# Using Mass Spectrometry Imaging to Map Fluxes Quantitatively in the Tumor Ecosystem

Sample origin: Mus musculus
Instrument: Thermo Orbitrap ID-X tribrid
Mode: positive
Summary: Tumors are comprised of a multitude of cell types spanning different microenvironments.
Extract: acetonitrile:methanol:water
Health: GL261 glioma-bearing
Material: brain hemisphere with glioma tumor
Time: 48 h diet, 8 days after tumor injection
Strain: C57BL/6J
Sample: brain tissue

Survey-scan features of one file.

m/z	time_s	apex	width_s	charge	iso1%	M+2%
388.254	61	5.3e4	9	-	-	-
394.295	61	4.3e4	7	-	-	-
540.366	61	3.6e4	7	-	-	-
396.311	61	3.6e4	7	-	-	-
551.632	61	3.5e4	10	-	-	-
550.386	61	3.2e4	14	-	-	-
788.544	61	2.4e4	14	-	-	-
767.578	61	1.9e4	9	-	-	-
416.337	62	4.2e4	7	-	-	-
146.980	62	3.0e4	16	-	-	-
121.086	62	1.6e4	18	-	-	-
212.091	64	5.6e4	7	-	-	-
104.070	64	5.3e4	11	-	-	-
118.065	64	5.2e4	14	-	-	-
138.091	64	4.8e4	5	-	-	-
203.139	64	3.3e4	7	-	-	-
213.096	64	2.4e4	16	-	-	-
100.076	64	2.2e4	9	-	-	-
105.070	64	2.0e4	18	-	-	-
338.342	66	3.8e4	23	-	-	-
93.040	66	3.4e4	20	-	-	-
136.062	66	3.0e4	18	-	-	-
130.159	66	2.4e4	19	-	-	-
130.086	66	2.1e4	6	-	-	-
95.060	66	1.7e4	13	-	-	-
754.537	66	1.4e4	11	-	-	-
123.964	66	1.1e4	15	-	-	-
530.441	68	3.1e4	11	-	-	-
121.966	68	2.7e4	9	-	-	-
838.561	68	2.6e4	23	-	-	-
118.086	68	2.0e4	6	-	-	-
189.087	68	1.8e4	6	-	-	-
449.360	68	1.5e4	9	-	-	-
158.154	68	1.5e4	9	-	-	-
658.540	68	1.3e4	7	-	-	-
166.107	70	3.0e4	7	-	-	-
812.544	70	2.3e4	24	1	51	-
90.091	70	2.1e4	7	-	-	-
88.112	70	1.9e4	20	-	-	-
663.575	70	1.5e4	13	-	-	-
132.056	70	1.3e4	11	-	-	-
813.658	70	1.1e4	13	-	-	-
371.315	70	6.8e3	19	-	-	-
681.483	70	6.1e3	19	-	-	-
190.396	70	5.8e3	19	-	-	-
112.050	72	2.0e4	11	-	-	-
72.081	72	7.3e3	21	-	-	-
87.735	72	4.6e3	17	-	-	-
218.139	74	1.9e4	17	-	-	-
762.527	74	1.1e4	17	-	-	-
748.612	74	7.2e3	19	-	-	-
80.024	74	5.8e3	45	-	-	-
102.128	75	5.4e4	103	-	-	-
185.128	75	2.2e4	8	-	-	-
124.052	75	1.9e4	11	-	-	-
153.066	75	1.7e4	11	-	-	-
729.562	75	1.1e4	30	-	-	-
812.654	75	8.5e3	15	-	-	-
701.560	75	4.2e3	23	-	-	-
124.057	77	4.0e4	9	-	-	-
96.044	77	2.6e4	13	-	-	-
119.060	77	2.1e4	11	-	-	-
432.280	77	6.7e3	17	-	-	-
163.133	77	5.9e3	23	-	-	-
332.185	77	3.9e3	23	-	-	-
132.102	79	1.1e4	9	-	-	-
152.082	79	4.4e3	21	-	-	-
86.096	81	8.5e3	13	-	-	-
117.032	81	6.4e3	17	-	-	-
183.101	81	4.0e3	26	-	-	-
106.052	83	1.3e4	8	-	-	-
118.065	83	9.8e3	13	-	-	-
153.066	83	9.8e3	13	-	-	-
769.593	83	5.9e3	13	-	-	-
113.107	83	4.3e3	17	-	-	-
279.093	83	4.1e3	36	-	-	-
762.562	83	3.5e3	11	-	-	-
121.101	83	3.1e3	17	-	-	-
138.091	85	1.5e4	11	-	-	-
123.080	85	8.1e3	15	-	-	-
828.551	85	4.5e3	8	-	-	-
388.254	85	4.4e3	23	-	-	-
841.577	85	4.0e3	9	-	-	-
80.037	85	3.9e3	19	-	-	-
748.584	85	3.8e3	9	-	-	-
352.321	85	3.5e3	13	-	-	-
81.044	87	3.3e4	21	-	-	-
130.159	87	2.7e4	9	-	-	-
322.274	87	1.7e4	47	-	-	-
93.045	87	1.2e4	11	-	-	-
158.154	87	1.1e4	105	-	-	-
74.096	87	8.6e3	9	-	-	-
365.207	87	6.8e3	11	-	-	-
283.175	87	4.4e3	21	-	-	-
130.086	89	1.6e4	13	-	-	-
90.091	89	1.5e4	23	-	-	-
133.063	89	1.2e4	8	-	-	-
152.100	89	5.7e3	13	-	-	-
840.639	89	4.4e3	11	-	-	-
103.131	89	3.6e3	28	-	-	-
106.053	90	1.2e4	10	-	-	-
106.048	90	4.8e3	15	-	-	-
206.153	90	4.3e3	17	-	-	-
193.133	90	3.1e3	15	-	-	-
113.071	90	3.0e3	27	-	-	-
100.076	92	1.0e4	13	-	-	-
300.201	92	3.0e3	17	-	-	-
90.021	94	8.1e3	32	-	-	-
150.091	94	7.1e3	8	-	-	-
403.233	94	6.7e3	49	-	-	-
344.228	94	5.0e3	30	-	-	-
208.133	94	3.7e3	23	-	-	-
98.060	94	2.6e3	15	-	-	-
81.044	96	4.6e4	6	1	11	-
108.081	96	1.2e4	11	-	-	-
536.165	96	6.5e3	24	-	-	-
111.080	96	2.3e3	13	-	-	-
93.045	98	7.7e3	11	-	-	-
72.081	98	4.6e3	10	-	-	-
173.078	98	4.0e3	10	-	-	-
814.688	98	3.4e3	13	-	-	-
428.373	100	1.9e4	36	-	-	-
136.062	100	1.8e4	17	-	-	-
106.053	100	1.3e4	15	-	-	-
162.058	100	1.2e4	8	-	-	-
332.331	100	1.1e4	15	-	-	-
90.091	100	9.7e3	10	-	-	-
304.300	100	9.2e3	15	-	-	-
121.086	100	8.9e3	37	-	-	-
74.096	100	8.7e3	15	-	-	-
206.154	100	7.9e3	21	-	-	-
80.045	100	7.7e3	36	-	-	-
188.070	100	5.7e3	11	-	-	-
222.149	100	5.7e3	28	-	-	-
400.244	100	5.7e3	28	-	-	-
601.335	100	5.2e3	13	-	-	-
361.273	100	3.8e3	28	-	-	-
363.310	100	3.6e3	17	-	-	-
813.684	100	3.1e3	11	-	-	-
136.112	102	2.3e4	11	-	-	-
108.081	102	1.7e4	8	-	-	-
151.061	102	1.1e4	50	-	-	-
778.574	102	9.1e3	13	-	-	-
123.080	102	7.0e3	15	-	-	-
88.076	102	7.0e3	15	-	-	-
156.057	102	6.7e3	11	-	-	-
123.964	102	6.3e3	24	-	-	-
94.065	102	5.7e3	10	-	-	-
136.021	102	3.9e3	8	-	-	-
251.185	102	3.6e3	10	-	-	-
180.102	102	3.4e3	27	-	-	-
91.054	104	2.3e4	10	-	-	-
150.091	104	1.0e4	10	-	-	-
569.343	104	9.3e3	15	-	-	-
108.068	104	6.0e3	38	-	-	-
120.081	104	5.6e3	17	-	-	-
152.082	104	4.6e3	43	-	-	-
192.138	104	3.8e3	25	-	-	-
105.045	106	5.8e4	96	1	9	-
502.293	106	5.8e4	13	1	34	-
544.340	106	5.4e4	15	1	32	-
665.583	106	5.3e4	17	1	44	-
146.980	106	3.7e4	71	-	-	-
130.159	106	3.2e4	23	1	12	-
464.314	106	2.2e4	11	1	35	-
651.567	106	1.6e4	15	1	28	-
424.342	106	1.4e4	19	1	36	-
152.071	106	1.2e4	11	-	-	-
691.599	106	1.2e4	19	-	-	-
583.324	106	1.0e4	8	-	-	-
681.577	106	9.6e3	8	-	-	-
188.070	106	8.7e3	9	-	-	-
290.269	106	7.4e3	26	-	-	-
510.356	106	7.0e3	13	-	-	-
107.060	106	6.5e3	22	-	-	-
306.181	106	5.9e3	19	-	-	-
450.357	106	5.6e3	21	-	-	-
274.274	106	5.2e3	21	-	-	-
198.149	106	4.8e3	17	-	-	-
348.326	106	4.5e3	15	-	-	-
396.311	106	4.5e3	8	-	-	-
193.133	106	4.4e3	22	-	-	-
546.355	106	4.4e3	19	-	-	-
97.076	106	4.2e3	17	-	-	-
109.076	106	4.1e3	23	-	-	-
180.138	106	4.0e3	11	-	-	-
154.123	106	3.5e3	39	-	-	-
480.309	108	5.3e4	11	1	27	-
138.091	108	5.0e4	17	1	7	-
227.175	108	4.9e4	11	1	13	-
520.340	108	4.7e4	11	1	27	-
91.054	108	4.6e4	6	-	-	-
298.274	108	4.3e4	8	-	-	-
100.076	108	4.3e4	17	-	-	-
212.092	108	3.6e4	13	-	-	-
398.327	108	3.5e4	11	-	-	-
438.298	108	3.5e4	9	1	24	-
280.263	108	2.9e4	9	-	-	-
453.344	108	2.1e4	9	-	-	-
466.329	108	1.8e4	15	-	-	-
